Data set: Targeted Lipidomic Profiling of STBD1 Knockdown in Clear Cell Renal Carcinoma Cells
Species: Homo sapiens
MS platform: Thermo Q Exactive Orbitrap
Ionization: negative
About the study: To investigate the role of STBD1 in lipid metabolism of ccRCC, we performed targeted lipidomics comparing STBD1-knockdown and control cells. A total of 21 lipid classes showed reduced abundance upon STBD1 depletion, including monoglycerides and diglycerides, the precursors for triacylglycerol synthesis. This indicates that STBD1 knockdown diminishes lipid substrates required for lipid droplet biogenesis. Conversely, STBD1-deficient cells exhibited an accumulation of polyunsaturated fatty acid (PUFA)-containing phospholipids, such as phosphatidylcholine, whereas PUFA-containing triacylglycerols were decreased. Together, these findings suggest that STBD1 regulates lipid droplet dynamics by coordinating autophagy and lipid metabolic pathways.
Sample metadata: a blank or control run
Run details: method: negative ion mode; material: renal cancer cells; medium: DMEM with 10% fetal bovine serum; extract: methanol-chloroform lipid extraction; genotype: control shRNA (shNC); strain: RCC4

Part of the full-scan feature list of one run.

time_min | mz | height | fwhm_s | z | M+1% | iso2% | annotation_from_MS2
12.35 | 830.6737 | 2.3e6 | 6 | 1 | 52 | 16 | C47H92NO10-
12.35 | 820.6449 | 1.1e6 | 6 | 1 | 51 | 40 |
12.35 | 898.6609 | 4.8e5 | 6 | 1 | 53 | 17 |
12.35 | 944.6506 | 2.5e5 | 6 | 1 | 64 | - |
12.44 | 678.6052 | 3.3e5 | 8 | 1 | 46 | 11 |
12.44 | 668.5765 | 3.1e5 | 6 | 1 | 46 | 33 |
12.44 | 868.6897 | 2.1e5 | 8 | 1 | 54 | 15 |
12.52 | 842.6738 | 8.8e5 | 8 | 1 | 53 | 16 |
12.52 | 832.6452 | 4.8e5 | 8 | 1 | 49 | 37 |
12.52 | 874.7004 | 2.5e5 | 8 | 1 | 55 | - |
12.52 | 910.6611 | 1.9e5 | 8 | 1 | 49 | 16 |
12.55 | 756.5921 | 4.1e5 | 12 | 1 | 52 | - |
12.60 | 1018.7418 | 2.6e6 | 7 | 1 | 61 | 21 | C55H104NO15-
12.60 | 1086.7289 | 7.2e5 | 7 | 1 | 61 | 20 |
12.60 | 1008.7128 | 4.9e5 | 7 | 1 | 64 | 50 |
12.60 | 1154.7167 | 2.5e5 | 7 | 1 | 70 | 28 |
12.60 | 972.7359 | 2.3e5 | 7 | 1 | 63 | 16 |
12.68 | 1182.8102 | 1.6e5 | 8 | 1 | 75 | 29 | C61H116NO20-
12.71 | 685.5443 | 3.5e5 | 8 | 1 | 43 | 9 |
12.71 | 872.6398 | 3.4e5 | 15 | 1 | 47 | - | PS 42:1, C48H92NO10P [M-H]-
12.74 | 758.6075 | 2.0e5 | 13 | 1 | 48 | - |
12.79 | 711.5599 | 1.4e5 | 7 | 1 | 49 | 11 |
12.82 | 860.6957 | 4.3e5 | 15 | 1 | 30 | 5 |
12.82 | 927.6809 | 2.2e5 | 21 | 1 | 52 | 16 |
12.82 | 680.6207 | 1.4e5 | 7 | 1 | 45 | - |
12.87 | 844.6890 | 2.1e5 | 8 | 1 | 51 | - |
12.96 | 692.6201 | 1.0e7 | 8 | 1 | 50 | 12 | C43H82NO5-
12.96 | 682.5914 | 6.4e6 | 6 | 1 | 49 | 35 |
12.96 | 709.6104 | 2.0e6 | 8 | 1 | 54 | 14 |
12.96 | 806.5979 | 1.5e6 | 8 | 1 | 59 | 21 |
12.96 | 728.5391 | 6.4e5 | 6 | 1 | 47 | - |
12.96 | 882.7046 | 6.2e5 | 8 | 1 | 63 | 16 | C51H96NO10-
12.96 | 726.5410 | 5.7e5 | 6 | 1 | 55 | - |
12.96 | 1020.7568 | 4.9e5 | 6 | 1 | 70 | 20 | C55H106NO15-
12.96 | 760.6078 | 4.6e5 | 8 | 1 | 44 | - |
12.96 | 646.6143 | 2.5e5 | 6 | 1 | 52 | - |
12.96 | 872.6765 | 2.2e5 | 6 | - | - | - |
12.96 | 1088.7432 | 1.7e5 | 6 | - | - | - |
12.96 | 781.5084 | 1.5e5 | 6 | - | - | - |
13.01 | 656.5757 | 2.1e6 | 8 | 1 | 45 | 32 |
13.01 | 826.6337 | 3.5e5 | 11 | 1 | 60 | 22 | C47H89NO8P-
13.01 | 588.8985 | 1.8e5 | 218 | - | - | - |
13.03 | 856.6886 | 1.9e7 | 8 | 1 | 55 | 17 | C49H94NO10-
13.03 | 666.6046 | 4.4e6 | 8 | 1 | 42 | 9 | C41H80NO5-
13.03 | 924.6760 | 3.4e6 | 8 | 1 | 57 | 18 |
13.03 | 992.6636 | 8.6e5 | 8 | 1 | 56 | 16 |
13.03 | 810.6830 | 6.8e5 | 8 | 1 | 60 | 14 |
13.03 | 780.5819 | 6.5e5 | 10 | 1 | 64 | 22 |
13.03 | 914.6475 | 4.4e5 | 8 | 1 | 53 | 50 |
13.03 | 520.9107 | 2.9e5 | 116 | - | - | - |
13.03 | 734.5924 | 2.5e5 | 6 | 1 | 49 | - |
13.03 | 982.6335 | 2.3e5 | 6 | - | - | - |
13.03 | 702.5231 | 2.2e5 | 6 | 1 | 36 | - |
13.03 | 700.5255 | 1.9e5 | 8 | 1 | 46 | - |
13.03 | 378.9186 | 1.9e5 | 16 | - | - | - |
13.03 | 446.9060 | 1.6e5 | 11 | - | - | - |
13.06 | 846.6598 | 5.8e6 | 8 | 1 | 53 | 44 |
13.06 | 873.6788 | 2.0e6 | 8 | 1 | 52 | 18 |
13.06 | 970.6655 | 1.6e6 | 6 | 1 | 65 | 24 |
13.06 | 800.6181 | 7.8e5 | 8 | 1 | 50 | 16 |
13.06 | 316.9480 | 5.8e5 | 13 | 1 | 8 | - |
13.06 | 452.9231 | 4.9e5 | 15 | 1 | 9 | - |
13.06 | 293.1761 | 4.9e5 | 11 | - | - | - | C17H25O4-
13.06 | 384.9355 | 4.4e5 | 13 | 1 | 9 | - |
13.06 | 892.6076 | 4.2e5 | 8 | 1 | 56 | - |
13.06 | 248.9604 | 4.2e5 | 15 | 1 | 5 | - |
13.06 | 890.6094 | 3.2e5 | 8 | 1 | 65 | - |
13.06 | 895.6990 | 1.9e5 | 6 | - | - | - |
13.06 | 896.7018 | 1.9e5 | 6 | - | - | - |
13.06 | 718.6381 | 1.9e5 | 5 | 1 | 48 | - |
13.06 | 242.9434 | 1.7e5 | 11 | - | - | - |
13.06 | 473.2827 | 1.7e5 | 8 | 1 | 36 | - |
13.06 | 310.9311 | 1.5e5 | 13 | - | - | - |
13.06 | 868.6055 | 1.5e5 | 8 | 1 | 43 | - |
13.14 | 807.6011 | 2.8e5 | 8 | - | - | - |
13.17 | 692.6205 | 1.8e6 | 8 | 1 | 47 | - | C43H82NO5-
13.17 | 682.5918 | 1.6e6 | 8 | - | - | - |
13.17 | 726.5414 | 2.3e5 | 8 | - | - | - |
13.17 | 728.5395 | 2.3e5 | 8 | 1 | 49 | 15 |
13.33 | 694.6361 | 2.2e6 | 7 | 1 | 47 | 12 | C43H84NO5-
13.33 | 684.6074 | 1.8e6 | 7 | 1 | 49 | 33 |
13.33 | 711.6266 | 7.2e5 | 7 | 1 | 46 | 12 |
13.33 | 808.6139 | 6.6e5 | 7 | 1 | 63 | 19 |
13.33 | 728.5576 | 2.3e5 | 7 | 1 | 41 | 102 |
13.33 | 884.7211 | 1.9e5 | 8 | 1 | 66 | - |
13.39 | 858.7047 | 4.1e6 | 6 | 1 | 55 | 16 |
13.39 | 848.6758 | 1.8e6 | 8 | 1 | 54 | 42 |
13.39 | 668.6206 | 1.2e6 | 6 | 1 | 47 | 11 | C41H82NO5-
13.39 | 658.5917 | 9.3e5 | 6 | 1 | 39 | 29 |
13.39 | 926.6922 | 8.4e5 | 6 | 1 | 53 | 20 |
13.39 | 875.6951 | 4.4e5 | 8 | 1 | 56 | 20 |
13.39 | 782.5978 | 4.2e5 | 6 | 1 | 50 | 17 |
13.39 | 972.6815 | 3.2e5 | 6 | 1 | 63 | 28 |
13.39 | 994.6789 | 2.7e5 | 6 | 1 | 58 | 13 |
13.39 | 916.6633 | 1.7e5 | 6 | 1 | 50 | 32 |
13.39 | 894.6244 | 1.5e5 | 8 | 1 | 60 | - |
13.47 | 706.6368 | 2.2e5 | 6 | 1 | 40 | 9 |
13.47 | 696.6079 | 2.0e5 | 6 | - | - | - |
13.55 | 680.6209 | 6.1e5 | 7 | 1 | 48 | 13 | C42H82NO5-
13.55 | 670.5923 | 5.9e5 | 7 | 1 | 43 | 31 |
13.55 | 870.7052 | 2.6e5 | 7 | 1 | 55 | 18 |
13.55 | 697.6112 | 2.2e5 | 8 | 1 | 45 | - |
13.55 | 794.5986 | 1.5e5 | 7 | 1 | 62 | 22 |
13.91 | 682.6365 | 1.5e5 | 8 | 1 | 45 | - |
13.91 | 672.6078 | 1.5e5 | 8 | - | - | - |
13.96 | 720.6524 | 5.4e5 | 6 | 1 | 48 | 15 | C45H86NO5-
13.96 | 710.6232 | 4.9e5 | 6 | - | - | - |
13.96 | 737.6427 | 2.1e5 | 6 | 1 | 48 | - |
13.96 | 834.6296 | 1.5e5 | 5 | - | - | - |
14.02 | 884.7202 | 7.1e5 | 6 | 1 | 54 | 16 | C51H98NO10-
14.02 | 874.6916 | 2.2e5 | 8 | 1 | 56 | 47 |
14.04 | 694.6357 | 1.5e7 | 6 | 1 | 51 | 13 | C43H84NO5-
14.04 | 684.6068 | 8.1e6 | 6 | 1 | 47 | 35 |
14.04 | 711.6260 | 2.5e6 | 8 | 1 | 48 | 12 |
14.04 | 808.6134 | 1.7e6 | 10 | 1 | 58 | 25 |
14.04 | 828.6494 | 1.4e6 | 8 | 1 | 55 | 14 | C47H92NO8P [M-H]-
14.04 | 728.5567 | 8.0e5 | 8 | 1 | 42 | 102 |
14.04 | 762.6233 | 4.5e5 | 6 | 1 | 50 | 16 |
14.04 | 896.6366 | 3.1e5 | 8 | 1 | 38 | 13 |
14.04 | 648.6299 | 2.4e5 | 6 | 1 | 54 | 18 |
14.04 | 783.5244 | 2.0e5 | 8 | 1 | 51 | 33 |
14.04 | 793.5526 | 1.5e5 | 6 | 1 | 70 | - |
14.04 | 964.6238 | 1.4e5 | 10 | 1 | 63 | - |
14.32 | 722.6682 | 1.6e5 | 8 | 1 | 47 | - |
14.40 | 696.6516 | 2.7e6 | 8 | 1 | 46 | 12 | C43H86NO5-
14.40 | 686.6229 | 2.2e6 | 8 | 1 | 47 | 32 |
14.40 | 810.6294 | 8.3e5 | 8 | 1 | 55 | 19 |
14.40 | 713.6421 | 7.9e5 | 8 | 1 | 49 | 14 |
14.40 | 730.5729 | 3.4e5 | 8 | 1 | 47 | 97 |
14.53 | 708.6523 | 2.2e5 | 8 | 1 | 45 | - |
14.53 | 698.6235 | 2.1e5 | 7 | 1 | 46 | 32 |
14.89 | 856.6809 | 1.9e5 | 8 | 1 | 49 | 15 | C49H95NO8P-
14.92 | 722.6677 | 5.4e5 | 7 | 1 | 51 | - | C45H88NO5-
14.92 | 712.6388 | 4.8e5 | 7 | 1 | 54 | 38 |
14.92 | 739.6580 | 1.8e5 | 7 | 1 | 51 | - |
15.17 | 724.6833 | 2.0e5 | 7 | 1 | 43 | - |
15.17 | 714.6544 | 1.9e5 | 7 | - | - | - |
15.47 | 1399.9640 | 1.7e5 | 11 | 1 | 95 | 45 |
15.52 | 1425.9805 | 2.9e5 | 11 | 1 | 94 | 50 |
15.57 | 1451.9959 | 2.8e5 | 10 | 1 | 84 | - |
15.79 | 1401.9801 | 1.9e5 | 11 | 1 | 78 | 41 |
15.82 | 1427.9959 | 5.8e5 | 10 | 1 | 77 | 38 |
15.82 | 1449.9780 | 2.1e5 | 10 | 1 | 80 | - |
15.84 | 1454.0115 | 5.7e5 | 10 | 1 | 85 | 41 |
15.84 | 1475.9931 | 1.8e5 | 10 | 1 | 105 | 53 |
16.06 | 1403.9956 | 3.0e5 | 10 | 1 | 87 | 36 |
16.06 | 1430.0108 | 2.5e5 | 10 | 1 | 86 | 41 |
16.09 | 1456.0268 | 3.8e5 | 10 | 1 | 80 | 39 |
16.09 | 1478.0091 | 1.6e5 | 10 | 1 | 76 | 45 |
16.81 | 316.9480 | 5.4e5 | 13 | 1 | 5 | 2 |
16.81 | 248.9607 | 4.2e5 | 11 | 1 | 4 | - |
16.87 | 293.1762 | 4.9e5 | 282 | 1 | 19 | - | C17H25O4-
16.87 | 325.2176 | 1.7e5 | 282 | - | - | - | C22H29O2-
18.01 | 311.2020 | 1.9e5 | 289 | - | - | - |
18.60 | 494.1062 | 1.5e5 | 157 | - | - | - |
18.90 | 492.1093 | 1.8e5 | 153 | 1 | 25 | - |
19.78 | 207.8364 | 1.8e5 | 125 | - | - | - |
19.96 | 205.8393 | 1.8e5 | 120 | - | - | - |
20.39 | 248.9732 | 1.1e7 | 32 | - | - | - |
20.39 | 231.9314 | 1.7e5 | 141 | - | - | - |
20.41 | 306.9194 | 2.1e5 | 280 | 1 | 8 | 37 |
20.44 | 510.8816 | 2.9e5 | 24 | 1 | 9 | 37 |
20.44 | 442.8943 | 2.4e5 | 59 | 1 | 12 | 31 |
20.44 | 374.9068 | 1.9e5 | 112 | - | - | - |
20.47 | 249.9774 | 6.8e5 | 32 | - | - | - |
20.47 | 578.8693 | 3.2e5 | 14 | - | - | - |
20.47 | 235.9259 | 2.8e5 | 19 | 1 | 9 | - |
20.47 | 646.8569 | 2.8e5 | 14 | 1 | 11 | 32 |
20.47 | 714.8441 | 2.5e5 | 14 | 1 | 14 | 33 |
20.47 | 782.8318 | 2.0e5 | 14 | 1 | 19 | 35 |
20.47 | 239.9491 | 1.7e5 | 19 | - | - | - |
20.47 | 850.8196 | 1.5e5 | 13 | 1 | 18 | - |
20.49 | 833.7948 | 1.5e6 | 6 | 1 | 57 | - |
20.49 | 947.7715 | 6.6e5 | 5 | 1 | 64 | 21 |
20.49 | 823.7660 | 6.5e5 | 6 | 1 | 53 | - |
20.49 | 850.7844 | 5.1e5 | 6 | - | - | - |
20.49 | 604.8721 | 2.1e5 | 10 | - | - | - |
20.49 | 536.8845 | 1.6e5 | 11 | - | - | - |
20.49 | 918.8067 | 1.5e5 | 10 | 1 | 22 | 39 |
20.52 | 520.9104 | 1.3e6 | 14 | 1 | 9 | 4 |
20.52 | 452.9232 | 1.2e6 | 14 | 1 | 8 | 3 |
20.52 | 316.9481 | 1.0e6 | 14 | 1 | 7 | 2 |
20.52 | 384.9356 | 9.6e5 | 14 | 1 | 8 | 3 |
20.52 | 248.9610 | 7.3e5 | 14 | 1 | 5 | - |
20.52 | 996.8228 | 2.6e5 | 11 | 1 | 21 | - |
20.52 | 672.8594 | 1.7e5 | 11 | - | - | - |
20.52 | 740.8474 | 1.6e5 | 13 | - | - | - |
20.52 | 1064.8107 | 1.4e5 | 13 | 1 | 20 | - |
20.54 | 588.8981 | 1.3e6 | 13 | 1 | 11 | 5 |
20.54 | 656.8855 | 9.8e5 | 13 | 1 | 12 | 4 |
20.54 | 724.8730 | 8.6e5 | 13 | 1 | 13 | 6 |
20.54 | 792.8606 | 7.3e5 | 13 | 1 | 15 | 5 |
20.54 | 860.8478 | 5.1e5 | 13 | 1 | 15 | 5 |
20.54 | 928.8357 | 3.5e5 | 13 | 1 | 19 | - |
20.63 | 662.8428 | 1.5e5 | 11 | - | - | - |
20.63 | 730.8297 | 1.5e5 | 11 | - | - | - |
